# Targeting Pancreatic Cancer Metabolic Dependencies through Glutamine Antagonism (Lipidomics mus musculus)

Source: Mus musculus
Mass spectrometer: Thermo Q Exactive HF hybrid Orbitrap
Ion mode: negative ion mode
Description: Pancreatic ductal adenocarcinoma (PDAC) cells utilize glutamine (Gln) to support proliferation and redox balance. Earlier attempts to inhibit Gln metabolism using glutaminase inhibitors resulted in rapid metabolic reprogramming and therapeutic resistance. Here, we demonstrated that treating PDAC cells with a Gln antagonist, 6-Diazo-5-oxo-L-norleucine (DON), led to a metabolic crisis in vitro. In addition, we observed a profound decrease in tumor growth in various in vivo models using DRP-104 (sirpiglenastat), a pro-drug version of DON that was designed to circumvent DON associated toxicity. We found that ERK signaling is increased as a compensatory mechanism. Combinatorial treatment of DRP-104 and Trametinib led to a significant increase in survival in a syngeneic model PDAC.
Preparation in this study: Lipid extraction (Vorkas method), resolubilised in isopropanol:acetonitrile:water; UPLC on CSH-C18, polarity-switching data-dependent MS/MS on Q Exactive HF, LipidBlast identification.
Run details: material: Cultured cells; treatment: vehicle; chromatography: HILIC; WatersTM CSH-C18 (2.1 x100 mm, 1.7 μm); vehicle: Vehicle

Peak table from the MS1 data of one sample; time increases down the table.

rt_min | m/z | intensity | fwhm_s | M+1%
15.08 | 647.585 | 3.5e4 | 5 | -
15.08 | 563.552 | 2.6e4 | 7 | 30
15.08 | 941.666 | 2.0e4 | 12 | -
15.08 | 862.641 | 1.1e4 | 24 | -
15.08 | 920.598 | 8.7e3 | 21 | -
15.08 | 796.599 | 6.7e3 | 7 | -
15.11 | 711.558 | 6.4e4 | 5 | 55
15.11 | 890.604 | 3.9e4 | 7 | 57
15.11 | 996.651 | 3.9e4 | 7 | 45
15.11 | 917.623 | 3.6e4 | 8 | 54
15.11 | 982.636 | 3.4e4 | 7 | 64
15.11 | 908.677 | 3.2e4 | 5 | 52
15.11 | 862.595 | 2.6e4 | 7 | 53
15.11 | 758.608 | 2.0e4 | 7 | -
15.11 | 893.576 | 2.0e4 | 12 | -
15.11 | 655.564 | 1.8e4 | 16 | -
15.11 | 688.517 | 1.7e4 | 4 | -
15.11 | 968.620 | 1.5e4 | 7 | -
15.11 | 1064.639 | 1.3e4 | 7 | -
15.11 | 999.627 | 1.3e4 | 6 | -
15.11 | 990.634 | 1.2e4 | 5 | -
15.11 | 972.608 | 1.1e4 | 5 | -
15.11 | 903.608 | 1.1e4 | 6 | -
15.11 | 553.875 | 1.0e4 | 15 | -
15.11 | 886.617 | 1.0e4 | 8 | -
15.11 | 958.591 | 8.7e3 | 5 | -
15.11 | 651.913 | 8.7e3 | 11 | -
15.11 | 876.589 | 8.5e3 | 5 | -
15.11 | 833.077 | 8.1e3 | 6 | -
15.11 | 943.639 | 7.8e3 | 7 | -
15.11 | 916.619 | 7.5e3 | 14 | -
15.13 | 1264.301 | 3.5e4 | 5 | 112
15.13 | 882.660 | 3.5e4 | 7 | 52
15.13 | 1165.768 | 2.7e4 | 11 | 84
15.13 | 1268.299 | 1.8e4 | 5 | -
15.13 | 352.978 | 9.3e3 | 30 | -
15.13 | 410.162 | 6.6e3 | 30 | -
15.13 | 701.416 | 6.6e3 | 28 | -
15.15 | 1191.784 | 4.2e4 | 10 | 69
15.15 | 836.580 | 3.2e4 | 5 | 71
15.15 | 699.591 | 1.6e4 | 5 | -
15.15 | 635.527 | 1.0e4 | 7 | -
15.15 | 1213.766 | 1.0e4 | 7 | -
15.15 | 715.566 | 1.0e4 | 8 | -
15.15 | 357.122 | 6.8e3 | 20 | -
15.17 | 727.553 | 6.9e4 | 5 | -
15.17 | 796.586 | 5.4e4 | 5 | -
15.17 | 797.590 | 4.5e4 | 7 | -
15.17 | 758.572 | 4.1e4 | 5 | 54
15.17 | 681.579 | 3.0e4 | 10 | 45
15.17 | 855.678 | 1.8e4 | 7 | -
15.17 | 678.605 | 1.3e4 | 12 | -
15.19 | 813.539 | 5.6e4 | 5 | 48
15.19 | 786.520 | 4.4e4 | 5 | -
15.19 | 844.644 | 4.0e4 | 16 | 73
15.19 | 940.663 | 3.2e4 | 11 | -
15.19 | 892.567 | 3.1e4 | 5 | -
15.19 | 863.659 | 3.0e4 | 5 | -
15.19 | 1030.743 | 2.9e4 | 4 | -
15.19 | 796.549 | 2.7e4 | 5 | -
15.19 | 804.593 | 2.1e4 | 11 | -
15.19 | 794.613 | 1.6e4 | 5 | -
15.19 | 926.648 | 1.4e4 | 9 | -
15.19 | 420.243 | 8.1e3 | 30 | -
15.19 | 652.589 | 6.3e3 | 10 | -
15.22 | 596.527 | 6.6e4 | 6 | -
15.22 | 884.676 | 6.4e4 | 9 | 58
15.22 | 586.498 | 3.4e4 | 4 | -
15.24 | 663.521 | 2.5e4 | 6 | -
15.24 | 821.649 | 2.1e4 | 5 | -
15.24 | 691.553 | 1.4e4 | 9 | -
15.27 | 690.605 | 5.7e4 | 6 | 54
15.27 | 713.594 | 4.6e4 | 8 | -
15.27 | 1029.680 | 4.2e4 | 5 | -
15.27 | 666.560 | 3.5e4 | 8 | -
15.27 | 667.564 | 3.4e4 | 9 | -
15.27 | 563.399 | 3.3e4 | 20 | -
15.27 | 788.534 | 3.2e4 | 6 | 34
15.27 | 1011.654 | 3.0e4 | 8 | 65
15.27 | 1067.911 | 2.8e4 | 8 | 67
15.27 | 932.625 | 2.8e4 | 6 | 75
15.27 | 1103.685 | 2.6e4 | 5 | -
15.27 | 925.662 | 2.6e4 | 5 | -
15.27 | 1095.942 | 2.2e4 | 8 | -
15.27 | 969.669 | 2.1e4 | 9 | -
15.27 | 1007.667 | 2.0e4 | 5 | -
15.27 | 494.221 | 1.6e4 | 6 | -
15.27 | 772.487 | 1.5e4 | 26 | 52
15.27 | 1024.658 | 1.5e4 | 9 | -
15.27 | 685.563 | 1.5e4 | 10 | -
15.27 | 850.610 | 1.2e4 | 6 | -
15.27 | 942.650 | 1.1e4 | 9 | -
15.27 | 915.634 | 1.1e4 | 10 | -
15.27 | 727.484 | 1.1e4 | 38 | -
15.27 | 484.213 | 9.6e3 | 12 | -
15.27 | 683.506 | 9.5e3 | 15 | -
15.27 | 755.547 | 9.3e3 | 35 | -
15.27 | 465.170 | 9.1e3 | 16 | -
15.27 | 1089.859 | 9.0e3 | 9 | -
15.27 | 692.541 | 8.5e3 | 27 | -
15.27 | 560.248 | 7.6e3 | 10 | -
15.27 | 637.418 | 7.3e3 | 29 | -
15.30 | 780.592 | 6.8e4 | 8 | 48
15.30 | 771.639 | 6.8e4 | 6 | -
15.30 | 815.554 | 2.9e4 | 10 | -
15.30 | 793.572 | 2.7e4 | 6 | -
15.30 | 886.655 | 2.6e4 | 6 | 64
15.30 | 860.640 | 2.4e4 | 9 | -
15.30 | 894.582 | 2.2e4 | 9 | -
15.30 | 768.592 | 2.1e4 | 13 | 48
15.30 | 798.564 | 2.0e4 | 8 | -
15.30 | 916.638 | 1.9e4 | 8 | -
15.30 | 697.440 | 1.9e4 | 15 | 52
15.30 | 787.505 | 1.8e4 | 55 | -
15.30 | 877.629 | 1.8e4 | 8 | -
15.30 | 558.329 | 1.6e4 | 129 | -
15.30 | 596.546 | 1.6e4 | 16 | -
15.30 | 565.439 | 1.5e4 | 10 | -
15.30 | 998.642 | 1.5e4 | 6 | -
15.30 | 982.676 | 1.5e4 | 8 | 76
15.30 | 498.308 | 1.3e4 | 135 | -
15.30 | 806.608 | 1.3e4 | 22 | -
15.30 | 880.566 | 1.2e4 | 6 | -
15.30 | 683.424 | 1.0e4 | 20 | -
15.30 | 609.456 | 7.4e3 | 26 | -
15.30 | 570.348 | 7.2e3 | 22 | -
15.32 | 897.707 | 6.9e4 | 5 | 52
15.32 | 1009.682 | 6.2e4 | 6 | -
15.32 | 903.634 | 5.7e4 | 6 | -
15.32 | 995.666 | 5.6e4 | 6 | -
15.32 | 906.610 | 2.6e4 | 6 | 51
15.32 | 535.368 | 2.2e4 | 76 | -
15.32 | 647.526 | 1.8e4 | 5 | -
15.32 | 599.519 | 1.4e4 | 16 | -
15.32 | 353.003 | 9.2e3 | 6 | -
15.32 | 479.265 | 8.9e3 | 33 | -
15.32 | 488.317 | 7.6e3 | 20 | -
15.32 | 412.217 | 7.2e3 | 33 | -
15.32 | 851.630 | 6.7e3 | 21 | -
15.32 | 534.284 | 6.7e3 | 15 | -
15.35 | 713.573 | 5.1e4 | 5 | -
15.35 | 926.688 | 3.7e4 | 7 | -
15.35 | 613.506 | 3.3e4 | 5 | -
15.35 | 673.542 | 3.1e4 | 5 | -
15.35 | 587.482 | 1.7e4 | 7 | -
15.35 | 351.181 | 7.0e3 | 33 | -
15.37 | 838.595 | 3.3e4 | 13 | 48
15.37 | 737.594 | 1.3e4 | 12 | -
15.37 | 841.570 | 1.3e4 | 13 | -
15.37 | 864.611 | 1.1e4 | 7 | -
15.37 | 597.511 | 9.5e3 | 9 | -
15.37 | 534.409 | 8.4e3 | 12 | -
15.37 | 397.108 | 6.9e3 | 27 | -
15.37 | 819.587 | 6.2e3 | 10 | -
15.39 | 637.542 | 6.9e4 | 11 | 63
15.39 | 409.405 | 2.7e4 | 22 | 31
15.39 | 766.378 | 2.0e4 | 7 | -
15.39 | 726.482 | 1.6e4 | 47 | -
15.39 | 623.526 | 1.1e4 | 14 | -
15.39 | 840.568 | 8.4e3 | 10 | -
15.39 | 523.001 | 8.2e3 | 6 | -
15.39 | 507.147 | 7.7e3 | 44 | -
15.39 | 831.542 | 6.3e3 | 9 | -
15.39 | 1001.807 | 6.3e3 | 8 | -
15.42 | 381.009 | 2.3e4 | 93 | -
15.42 | 469.029 | 6.5e3 | 26 | -
15.44 | 848.619 | 4.3e4 | 4 | -
15.44 | 1341.318 | 3.3e4 | 4 | -
15.44 | 657.503 | 3.2e4 | 6 | -
15.44 | 789.478 | 2.3e4 | 90 | -
15.44 | 894.622 | 1.2e4 | 9 | -
15.44 | 723.536 | 8.0e3 | 8 | -
15.47 | 772.587 | 6.4e4 | 7 | 52
15.47 | 808.668 | 6.3e4 | 7 | 50
15.47 | 798.603 | 5.5e4 | 11 | 57
15.47 | 698.606 | 4.3e4 | 6 | -
15.47 | 936.677 | 2.7e4 | 9 | -
15.47 | 668.585 | 1.9e4 | 6 | -
15.47 | 768.593 | 9.2e3 | 9 | -
15.47 | 583.246 | 8.5e3 | 8 | -
15.47 | 383.175 | 7.9e3 | 28 | -
15.49 | 876.682 | 5.8e4 | 9 | 42
15.49 | 849.664 | 5.0e4 | 4 | -
15.49 | 668.657 | 3.9e4 | 9 | 46
15.49 | 742.576 | 2.1e4 | 9 | 52
15.49 | 695.595 | 2.0e4 | 9 | -
15.49 | 1023.698 | 1.6e4 | 16 | -
15.51 | 694.600 | 1.5e4 | 9 | -
15.51 | 434.981 | 1.4e4 | 32 | -
15.51 | 762.458 | 8.7e3 | 35 | 69
15.51 | 494.970 | 8.2e3 | 11 | -
15.51 | 424.178 | 8.0e3 | 28 | -
15.53 | 833.677 | 7.0e4 | 6 | -
15.53 | 850.667 | 6.1e4 | 7 | -
15.53 | 691.553 | 4.7e4 | 7 | 60
15.53 | 713.594 | 4.5e4 | 7 | 56
15.53 | 727.568 | 3.9e4 | 6 | -
15.53 | 448.997 | 2.0e4 | 99 | -
15.53 | 463.013 | 1.3e4 | 202 | -
15.53 | 410.162 | 1.1e4 | 31 | -
